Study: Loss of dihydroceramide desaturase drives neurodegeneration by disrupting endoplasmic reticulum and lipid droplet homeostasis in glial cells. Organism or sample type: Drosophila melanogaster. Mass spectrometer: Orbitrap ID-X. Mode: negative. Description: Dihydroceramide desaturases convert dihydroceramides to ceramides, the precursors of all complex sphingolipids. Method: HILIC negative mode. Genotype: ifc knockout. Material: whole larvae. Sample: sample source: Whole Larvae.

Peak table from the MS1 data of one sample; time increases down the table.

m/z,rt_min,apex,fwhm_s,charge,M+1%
208.179,0.90,5.6e4,4,-,-
198.114,0.90,4.3e4,4,-,-
120.057,0.90,2.8e4,6,-,-
181.160,0.90,9.8e4,5,-,-
172.063,0.90,4.0e4,3,-,-
186.114,0.91,1.3e5,5,-,-
215.165,0.91,1.3e5,6,-,-
243.172,0.91,1.1e5,5,-,-
316.203,0.91,6.3e4,4,-,-
92.025,0.91,5.1e4,12,-,-
201.114,0.91,4.2e4,10,-,-
138.056,0.91,2.7e4,3,-,-
112.986,0.92,1.9e5,5,-,-
259.192,0.92,1.6e5,5,-,-
326.197,0.92,1.2e5,5,-,-
145.087,0.92,8.8e4,6,-,-
312.182,0.92,4.9e4,4,-,-
130.931,0.92,3.3e4,6,-,-
269.200,0.92,3.2e4,3,-,-
329.190,0.92,2.4e4,3,-,-
178.051,0.93,1.7e5,32,-,-
91.030,0.93,1.1e5,7,-,-
162.595,0.93,6.9e4,3,-,-
229.145,0.93,6.8e4,5,-,-
383.264,0.93,4.7e4,4,-,-
197.107,0.93,4.0e4,5,-,-
494.253,0.93,3.3e4,3,-,-
520.268,0.93,3.0e4,3,-,-
303.233,0.93,2.6e4,3,-,-
95.980,0.93,7.1e4,2,-,-
96.978,0.93,4.9e4,4,-,-
90.010,0.93,4.9e4,9,-,-
132.020,0.93,2.9e4,3,-,-
263.141,0.93,2.0e4,4,-,-
231.160,0.94,1.0e5,5,-,-
571.284,0.94,8.9e4,3,-,-
130.087,0.94,7.1e4,34,-,-
593.275,0.95,1.9e5,3,-,-
257.176,0.95,1.2e5,6,-,-
571.291,0.95,1.1e5,4,-,-
742.539,0.95,7.6e4,2,-,-
741.527,0.95,4.3e4,2,-,-
137.024,0.95,2.2e4,3,-,-
242.176,0.95,1.6e5,5,-,-
110.940,0.95,6.6e4,21,-,-
171.012,0.95,6.3e4,6,-,-
204.070,0.95,6.2e4,3,-,-
116.072,0.95,2.6e4,18,-,-
329.233,0.95,2.2e4,2,-,-
261.128,0.95,1.7e4,2,-,-
155.002,0.96,4.3e4,6,-,-
286.166,0.96,3.0e4,5,-,-
494.255,0.96,2.9e4,3,-,-
316.166,0.96,1.9e4,3,-,-
229.156,0.97,1.2e5,5,1,15
172.098,0.97,8.9e4,6,-,-
173.082,0.97,6.2e4,6,-,-
183.103,0.97,4.8e4,5,-,-
199.098,0.97,3.1e4,8,-,-
159.030,0.97,2.2e4,5,-,-
85.066,0.97,1.7e4,3,-,-
205.108,0.97,1.2e4,4,-,-
214.109,0.98,1.8e5,5,1,15
157.087,0.98,1.6e5,6,1,12
202.071,0.98,1.3e5,3,-,-
207.175,0.98,5.1e4,2,-,-
739.513,0.98,4.6e4,5,-,-
132.075,0.98,4.3e4,5,-,-
202.062,0.98,3.3e4,5,-,-
228.161,0.98,2.8e4,5,-,-
82.030,0.98,2.3e4,3,-,-
237.125,0.98,2.2e4,18,-,-
716.526,0.98,1.9e5,5,1,46
742.541,0.98,1.4e5,3,1,54
189.113,0.98,4.8e4,6,-,-
185.082,0.98,4.6e4,3,-,-
598.310,0.98,4.1e4,3,-,-
230.140,0.98,2.9e4,5,-,-
356.207,0.98,1.4e4,3,-,-
297.153,0.98,1.3e4,3,-,-
255.160,0.99,1.2e5,4,1,18
689.497,0.99,1.0e5,6,1,23
689.493,0.99,8.2e4,4,1,30
185.118,0.99,6.7e4,12,-,-
202.108,0.99,6.3e4,6,-,-
116.929,0.99,5.2e4,14,-,-
149.009,0.99,4.6e4,2,-,-
543.259,0.99,3.0e4,4,-,-
88.004,0.99,2.5e4,6,-,-
632.430,0.99,2.3e4,6,-,-
137.036,0.99,2.1e4,5,-,-
114.020,0.99,1.4e4,3,-,-
96.985,0.99,1.3e4,8,-,-
127.076,1.00,1.3e5,4,-,-
135.045,1.00,1.1e5,5,-,-
143.071,1.00,9.9e4,4,-,-
527.432,1.00,7.4e4,5,-,-
174.086,1.00,3.6e4,5,-,-
711.481,1.00,2.5e4,3,-,-
113.061,1.00,2.5e4,7,-,-
662.470,1.00,2.5e4,3,-,-
179.054,1.00,2.3e4,8,-,-
499.400,1.00,2.3e4,5,-,-
393.204,1.00,2.0e4,6,-,-
202.103,1.00,1.9e4,4,-,-
554.416,1.00,1.3e4,4,-,-
173.118,1.00,1.4e5,6,-,-
569.443,1.00,7.8e4,5,1,54
697.291,1.00,3.5e4,6,1,32
225.193,1.00,3.3e4,5,-,-
118.051,1.00,2.9e4,10,-,-
74.991,1.00,2.4e4,7,-,-
501.417,1.00,1.5e4,7,-,-
167.071,1.00,1.4e4,6,-,-
687.481,1.01,1.7e5,5,-,-
567.427,1.01,1.4e5,4,1,42
740.526,1.01,1.3e5,4,-,-
738.510,1.01,7.2e4,6,-,-
717.530,1.01,6.9e4,5,-,-
196.099,1.01,4.9e4,4,-,-
169.087,1.01,4.2e4,8,-,-
550.414,1.01,3.4e4,3,-,-
244.119,1.01,2.5e4,3,-,-
690.500,1.01,2.5e4,3,-,-
161.082,1.01,2.2e4,4,-,-
127.578,1.01,2.1e4,5,-,-
298.141,1.01,1.6e4,4,-,-
658.447,1.01,1.4e4,3,-,-
660.463,1.02,1.4e5,5,1,43
525.416,1.02,1.0e5,5,1,23
166.054,1.02,7.5e4,18,-,-
569.441,1.02,6.9e4,3,-,-
550.412,1.02,6.4e4,5,1,44
553.412,1.02,4.7e4,5,-,-
295.122,1.02,4.4e4,4,-,-
551.396,1.02,4.2e4,5,1,40
552.429,1.02,3.8e4,3,-,-
214.145,1.02,3.6e4,4,-,-
528.437,1.02,3.2e4,4,-,-
541.411,1.02,3.2e4,3,-,-
538.522,1.02,3.2e4,4,1,56
157.052,1.02,2.9e4,3,-,-
387.225,1.02,2.3e4,4,-,-
555.426,1.02,2.2e4,5,-,-
94.982,1.02,1.9e4,5,-,-
371.229,1.02,1.7e4,3,-,-
265.145,1.02,1.7e4,3,-,-
371.065,1.02,1.6e4,5,-,-
213.113,1.02,1.4e4,4,-,-
373.045,1.02,1.3e4,4,-,-
349.178,1.02,1.3e4,6,-,-
117.056,1.03,1.9e5,2,1,11
91.022,1.03,1.7e5,9,-,-
185.082,1.03,1.1e5,4,-,-
99.020,1.03,7.9e4,10,-,-
171.066,1.03,2.7e4,5,-,-
159.066,1.03,2.6e4,4,-,-
543.429,1.03,2.3e4,4,-,-
744.550,1.03,2.2e4,4,-,-
124.040,1.03,2.2e4,8,-,-
143.035,1.03,2.1e4,3,-,-
129.031,1.03,1.5e4,9,-,-
215.093,1.03,1.5e4,7,-,-
105.046,1.03,1.3e4,10,-,-
127.040,1.03,1.3e4,12,-,-
202.071,1.03,1.8e5,5,-,-
141.021,1.03,7.0e4,13,-,-
192.067,1.03,4.0e4,4,-,-
225.180,1.03,3.9e4,4,-,-
149.028,1.03,3.0e4,3,-,-
314.078,1.03,2.5e4,5,-,-
710.480,1.03,2.2e4,6,-,-
583.494,1.03,2.1e4,4,-,-
357.214,1.03,1.9e4,10,-,-
201.077,1.03,1.7e4,5,-,-
70.816,1.03,1.5e4,5,-,-
147.030,1.03,1.3e4,5,-,-
425.306,1.03,1.3e4,4,-,-
389.291,1.04,1.5e5,3,1,25
313.078,1.04,1.2e5,4,-,-
241.120,1.04,9.0e4,4,-,-
293.151,1.04,8.0e4,4,1,14
384.312,1.04,7.0e4,3,1,33
233.155,1.04,6.9e4,4,-,-
224.028,1.04,5.7e4,6,-,-
243.160,1.04,5.6e4,3,-,-
275.104,1.04,5.4e4,3,-,-
188.093,1.04,5.2e4,5,-,-
295.130,1.04,5.2e4,4,-,-
297.047,1.04,5.1e4,4,-,-
697.294,1.04,4.0e4,3,-,-
257.240,1.04,3.8e4,4,-,-
367.103,1.04,3.5e4,6,1,31
403.306,1.04,3.4e4,4,-,-
541.413,1.04,3.4e4,3,-,-
393.277,1.04,3.2e4,2,-,-
265.120,1.04,3.2e4,4,-,-
196.985,1.04,3.0e4,4,-,-
455.447,1.04,3.0e4,3,-,-
121.076,1.04,2.8e4,2,-,-
193.087,1.04,2.8e4,6,-,-
661.530,1.04,2.7e4,5,1,61
255.225,1.04,2.7e4,4,-,-
276.190,1.04,2.6e4,4,-,-
510.491,1.04,2.5e4,5,-,-
585.511,1.04,2.2e4,5,-,-
220.147,1.04,2.2e4,4,-,-
218.986,1.04,2.0e4,4,-,-
359.243,1.04,2.0e4,4,-,-
227.093,1.04,1.7e4,6,-,-
70.817,1.04,1.7e4,5,-,-
416.022,1.04,1.6e4,2,-,-
220.065,1.04,1.6e4,4,-,-
247.155,1.04,1.4e4,4,-,-
125.061,1.04,1.3e4,5,-,-
553.430,1.04,1.3e4,5,-,-
427.416,1.04,1.2e4,4,-,-
299.026,1.04,1.2e4,6,-,-
101.061,1.05,1.9e5,3,-,-
190.055,1.05,1.4e5,4,1,7
133.051,1.05,9.1e4,2,-,-
240.059,1.05,6.3e4,5,-,-
203.129,1.05,6.0e4,11,-,-
200.093,1.05,4.0e4,4,-,-
336.327,1.05,3.4e4,4,-,-
189.090,1.05,2.6e4,4,-,-
335.186,1.05,1.9e4,3,-,-
387.274,1.05,1.5e4,2,-,-
273.171,1.06,4.2e4,7,-,-
372.275,1.06,3.2e4,4,-,-
235.170,1.06,2.3e4,4,-,-
383.193,1.06,1.4e4,3,-,-
221.104,1.06,4.3e4,5,-,-
285.055,1.06,2.5e4,4,-,-
299.259,1.06,1.9e4,4,-,-
279.126,1.06,1.9e4,5,-,-
207.166,1.06,1.6e4,5,-,-
101.061,1.07,1.8e5,2,-,-
275.187,1.07,1.2e5,6,-,-
844.571,1.07,6.8e4,4,1,60
846.588,1.07,6.5e4,4,1,39
842.556,1.07,4.5e4,4,1,41
633.499,1.07,2.9e4,5,-,-
259.130,1.07,2.8e4,4,-,-
216.124,1.07,2.8e4,4,-,-
287.223,1.07,1.8e4,4,-,-
183.091,1.08,9.1e4,3,-,-
816.541,1.08,1.3e5,3,1,46
133.051,1.08,9.2e4,4,-,-
367.188,1.08,4.6e4,4,-,-
158.082,1.08,3.6e4,9,-,-
847.584,1.08,2.7e4,4,-,-
788.547,1.08,2.2e4,7,-,-
479.338,1.08,1.9e4,3,-,-
153.067,1.08,1.9e4,6,-,-
788.511,1.08,1.6e4,6,-,-
771.528,1.08,1.5e4,5,1,54
117.056,1.09,1.6e5,3,-,-
91.022,1.09,1.5e5,10,-,-
74.025,1.09,3.8e4,15,-,-
689.497,1.09,2.7e4,2,-,-
163.113,1.09,2.3e4,6,-,-
799.564,1.09,2.1e4,5,-,-
814.525,1.09,1.3e4,4,-,-
605.466,1.09,1.3e4,3,-,-
101.024,1.10,3.2e4,4,-,-
151.006,1.10,1.3e4,2,-,-
149.010,1.11,1.6e5,4,-,-
764.511,1.11,1.3e5,4,1,49
844.574,1.11,5.0e4,3,-,-
284.125,1.11,4.9e4,5,-,-
166.040,1.11,4.8e4,5,-,-
96.977,1.11,2.4e4,4,-,-
842.559,1.11,2.3e4,3,-,-
742.542,1.11,2.1e4,4,-,-
330.192,1.11,1.6e4,4,-,-
150.009,1.11,1.5e4,4,-,-
323.163,1.11,1.4e4,5,-,-
816.542,1.11,1.0e5,4,1,60
146.028,1.11,8.3e4,1,-,-
688.494,1.11,3.8e4,3,-,-
226.181,1.11,3.3e4,4,-,-
762.495,1.11,3.0e4,6,1,50
738.487,1.11,1.5e4,2,-,-
208.062,1.11,1.3e4,3,-,-
736.478,1.12,3.7e4,6,1,35
161.078,1.12,2.8e4,5,-,-
816.579,1.12,1.9e4,4,-,-
164.072,1.12,1.5e4,6,-,-
131.035,1.13,1.7e5,4,1,6
793.545,1.13,8.6e4,4,1,27
765.509,1.13,6.4e4,3,-,-
332.125,1.13,3.8e4,4,-,-
121.041,1.13,3.1e4,5,-,-
235.109,1.13,2.3e4,4,-,-
374.218,1.13,1.5e4,3,-,-
120.012,1.13,1.4e4,5,-,-
778.527,1.13,1.3e4,2,-,-
185.072,1.13,1.2e4,5,-,-
83.025,1.14,1.9e5,6,-,-
146.028,1.14,1.3e5,3,-,-
147.066,1.14,8.9e4,6,-,-
231.135,1.14,7.2e4,4,1,10
261.125,1.14,5.5e4,5,1,21
142.051,1.14,4.7e4,4,-,-
321.147,1.14,4.0e4,5,1,19
174.023,1.14,2.4e4,4,-,-
137.024,1.14,1.8e4,8,-,-
203.050,1.14,1.2e4,5,-,-
87.045,1.14,1.7e5,2,-,-
258.135,1.14,3.4e4,4,-,-
227.104,1.14,2.0e4,5,-,-
135.074,1.14,1.9e4,2,-,-
98.061,1.14,1.7e4,3,-,-
193.062,1.15,3.5e4,4,-,-
114.069,1.16,4.6e4,4,-,-
147.085,1.16,2.9e4,4,-,-
144.050,1.16,1.7e4,4,-,-
103.040,1.17,9.9e4,17,-,-
229.145,1.17,8.9e4,4,-,-
85.030,1.17,7.5e4,2,-,-
186.077,1.17,2.5e4,7,-,-
480.299,1.17,2.2e4,4,-,-
236.093,1.17,1.3e4,4,-,-
117.056,1.17,1.6e5,3,-,-
76.970,1.17,1.0e5,4,-,-
160.070,1.17,7.2e4,5,2,14
792.540,1.17,6.3e4,4,-,-
114.056,1.17,4.9e4,21,-,-
191.129,1.17,4.3e4,5,-,-
108.022,1.17,3.0e4,5,-,-
480.311,1.17,2.9e4,2,1,27
125.024,1.17,2.1e4,5,-,-
194.049,1.17,2.1e4,2,-,-
119.014,1.17,1.2e4,3,-,-
256.037,1.18,1.9e5,4,2,17
819.561,1.18,4.2e4,4,-,-
156.066,1.18,3.1e4,4,-,-
107.025,1.18,3.0e4,6,-,-
107.050,1.18,2.2e4,8,-,-
112.040,1.18,1.8e4,5,-,-
215.093,1.18,1.3e4,5,-,-
201.125,1.19,1.1e5,4,1,15
99.020,1.19,7.0e4,24,-,-
513.082,1.19,5.8e4,4,1,21
714.510,1.19,3.7e4,9,-,-
480.310,1.19,3.7e4,4,-,-
202.108,1.19,3.5e4,5,-,-
844.566,1.19,2.3e4,4,-,-
174.077,1.19,2.1e4,3,-,-
474.262,1.19,2.0e4,3,-,-
279.135,1.19,1.9e4,4,-,-
199.061,1.19,1.4e4,4,-,-
314.172,1.19,1.3e4,4,-,-
117.056,1.20,1.9e5,2,-,-
83.025,1.20,1.6e5,3,-,-
98.025,1.20,6.6e4,3,-,-
121.041,1.20,4.0e4,4,-,-
793.547,1.20,3.2e4,3,-,-
114.936,1.20,2.1e4,5,-,-
73.012,1.20,1.4e4,2,-,-
136.943,1.20,1.2e5,3,-,-
115.076,1.20,6.6e4,2,-,-
168.030,1.20,2.3e4,4,-,-
686.479,1.20,2.1e4,8,-,-
137.036,1.20,2.1e4,4,-,-
120.057,1.20,2.1e4,6,-,-
118.051,1.20,1.9e4,34,-,-
159.031,1.20,1.6e4,2,-,-
76.970,1.21,1.1e5,3,-,-
145.087,1.21,6.2e4,4,-,-
116.929,1.21,6.2e4,3,-,-
232.119,1.21,4.6e4,3,-,-
119.025,1.21,4.5e4,7,-,-
141.021,1.21,4.4e4,3,-,-
96.977,1.21,3.6e4,7,-,-
138.031,1.21,3.5e4,4,-,-
106.041,1.21,3.3e4,6,-,-
276.055,1.21,2.4e4,4,-,-
150.056,1.21,1.5e4,8,-,-
903.546,1.21,1.4e4,2,-,-
225.008,1.21,1.3e4,2,-,-
191.083,1.22,1.6e5,2,-,-
222.044,1.22,1.4e5,2,-,-
433.114,1.22,1.1e5,3,1,23
270.110,1.22,7.3e4,2,-,-
227.129,1.22,6.7e4,2,-,-
173.488,1.22,6.7e4,7,-,-
162.023,1.22,4.8e4,3,-,-
188.093,1.22,4.6e4,3,-,-
175.098,1.22,4.1e4,3,-,-
319.133,1.22,3.3e4,2,-,-
157.052,1.22,3.3e4,4,-,-
282.252,1.22,3.2e4,3,-,-
113.061,1.22,2.7e4,3,-,-
378.178,1.22,2.5e4,3,-,-
222.114,1.22,1.9e4,2,-,-
148.052,1.22,1.8e4,5,-,-
288.156,1.22,1.5e4,2,-,-
254.698,1.22,1.8e5,1,-,-
